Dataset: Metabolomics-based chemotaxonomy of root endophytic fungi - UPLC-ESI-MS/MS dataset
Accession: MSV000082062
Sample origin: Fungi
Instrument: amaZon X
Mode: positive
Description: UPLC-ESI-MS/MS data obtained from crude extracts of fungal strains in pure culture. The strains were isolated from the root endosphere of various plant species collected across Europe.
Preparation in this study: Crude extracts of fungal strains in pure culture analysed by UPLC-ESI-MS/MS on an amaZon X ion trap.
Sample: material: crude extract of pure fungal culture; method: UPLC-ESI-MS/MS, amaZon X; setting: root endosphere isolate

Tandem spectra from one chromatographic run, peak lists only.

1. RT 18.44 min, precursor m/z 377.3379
- 251.166 999
- 159.125 325
- 197.124 324
- 293.169 251
- 195.105 172
- 249.099 169
- 157.138 167
- 183.147 163
- 252.228 156
- 171.091 144
- 250.124 136
- 209.063 117
- 361.242 112
- 283.168 107
- 253.153 107
- 294.184 97
- 185.104 95
- 332.831 94
- 332.165 93
- 333.198 92
- 359.199 91
- 155.071 88

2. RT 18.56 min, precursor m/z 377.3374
- 251.117 999
- 171.171 304
- 157.067 252
- 197.087 230
- 293.203 226
- 159.064 201
- 213.165 163
- 252.149 155
- 199.100 120
- 249.089 116
- 142.105 110
- 361.216 110
- 332.029 105
- 279.121 97
- 195.034 94
- 253.147 92
- 211.073 92
- 264.117 91
- 250.219 85
- 343.041 83
- 209.147 76
- 297.124 71

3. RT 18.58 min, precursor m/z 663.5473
- 543.339 999
- 551.255 479
- 607.246 472
- 544.370 285
- 549.227 247
- 647.356 205
- 552.297 188
- 495.272 109
- 496.243 93
- 550.229 89
- 608.307 82
- 638.971 81
- 603.435 79
- 336.127 74
- 449.178 61
- 618.066 58
- 564.030 49
- 651.156 41
- 617.541 40
- 562.636 39
- 615.958 38
- 642.431 38

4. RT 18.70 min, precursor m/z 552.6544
- 361.845 999
- 492.232 320
- 494.352 280
- 491.802 243
- 492.939 243
- 523.469 235
- 493.698 185
- 493.247 182
- 496.419 175
- 523.700 173
- 502.470 172
- 455.222 160
- 523.052 159
- 359.838 157
- 490.946 148
- 534.135 144
- 491.465 119
- 495.384 105
- 498.353 101
- 535.108 95
- 490.016 93
- 474.104 91

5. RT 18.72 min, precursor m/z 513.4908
- 505.755 999
- 455.264 843
- 486.573 801
- 494.682 793
- 484.786 791
- 494.072 760
- 493.100 700
- 506.754 668
- 490.958 664
- 485.816 662
- 492.555 630
- 486.212 590
- 491.526 574
- 495.359 558
- 494.453 556
- 495.116 532
- 475.129 523
- 507.904 505
- 490.046 487
- 492.270 481
- 473.973 471
- 511.870 469

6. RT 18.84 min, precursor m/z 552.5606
- 361.862 999
- 490.773 286
- 491.584 195
- 491.944 176
- 494.271 163
- 492.498 142
- 502.040 136
- 523.352 133
- 534.166 121
- 492.976 119
- 523.608 99
- 523.883 96
- 493.439 94
- 362.811 94
- 490.272 92
- 535.228 88
- 491.114 83
- 495.995 82
- 453.263 81
- 498.782 77
- 507.010 74
- 488.786 69

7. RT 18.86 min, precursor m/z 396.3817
- 363.265 999
- 378.320 664
- 337.211 648
- 377.263 526
- 271.162 473
- 338.309 464
- 253.120 430
- 251.133 409
- 311.163 393
- 269.149 314
- 364.311 285
- 310.079 236
- 379.230 169
- 209.076 167
- 134.109 164
- 270.135 162
- 241.143 145
- 272.095 139
- 381.175 128
- 197.121 128
- 293.152 123
- 199.135 118

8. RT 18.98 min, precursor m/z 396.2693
- 363.276 999
- 377.314 726
- 376.255 519
- 378.303 493
- 253.196 400
- 271.154 368
- 251.128 312
- 337.285 292
- 364.258 238
- 310.083 222
- 217.159 219
- 269.103 210
- 338.162 157
- 270.075 156
- 379.307 155
- 335.173 150
- 385.251 139
- 211.063 135
- 352.107 134
- 197.142 123
- 199.141 115
- 322.151 110

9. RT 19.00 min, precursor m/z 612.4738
- 552.701 999
- 566.723 366
- 553.773 162
- 551.778 113
- 567.785 90
- 573.345 82
- 572.695 69
- 584.855 64
- 572.985 61
- 566.385 60
- 571.087 59
- 571.685 57
- 572.013 52
- 564.709 51
- 575.315 50
- 550.714 47
- 572.455 46
- 588.066 45
- 573.625 44
- 565.673 42
- 514.709 41
- 551.091 39

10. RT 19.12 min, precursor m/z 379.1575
- 253.161 999
- 159.080 996
- 295.174 716
- 171.089 528
- 309.172 515
- 145.053 357
- 157.088 339
- 251.109 308
- 199.070 245
- 215.089 194
- 283.165 181
- 197.037 180
- 183.007 180
- 185.083 169
- 239.125 161
- 177.074 158
- 133.173 153
- 173.149 144
- 281.229 143
- 310.143 138
- 334.090 131
- 225.101 124

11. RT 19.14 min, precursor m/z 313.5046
- 295.157 999
- 103.053 717
- 219.772 543
- 284.210 540
- 296.244 509
- 257.099 384
- 139.147 341
- 310.791 320
- 200.084 286
- 145.022 247
- 130.991 234
- 165.209 201
- 205.022 189
- 135.094 188
- 122.834 173
- 227.147 139
- 151.003 103
- 215.184 93
- 254.021 90
- 267.145 89
- 161.146 78
- 122.052 65

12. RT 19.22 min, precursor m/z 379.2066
- 253.145 999
- 309.137 846
- 295.209 536
- 171.084 473
- 159.069 347
- 201.113 336
- 185.130 309
- 239.164 282
- 323.360 238
- 297.114 231
- 310.214 223
- 150.110 211
- 211.125 188
- 254.129 181
- 296.211 171
- 143.095 168
- 281.200 160
- 251.055 159
- 333.866 144
- 225.082 132
- 337.240 125
- 227.122 120

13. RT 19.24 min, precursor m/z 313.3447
- 149.031 999
- 238.995 982
- 166.178 772
- 295.116 742
- 285.084 599
- 267.961 542
- 117.109 408
- 187.115 352
- 213.022 338
- 293.241 298
- 188.991 297
- 266.897 290
- 147.052 241
- 107.108 233
- 253.303 227
- 283.772 181
- 171.177 153
- 238.083 125
- 258.154 117
- 211.146 111
- 185.053 93
- 225.110 89

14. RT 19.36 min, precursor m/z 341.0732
- 302.991 999
- 279.147 820
- 249.289 711
- 296.272 595
- 129.147 591
- 206.209 372
- 295.083 247
- 319.709 243
- 336.767 104
- 109.143 72
- 245.292 42
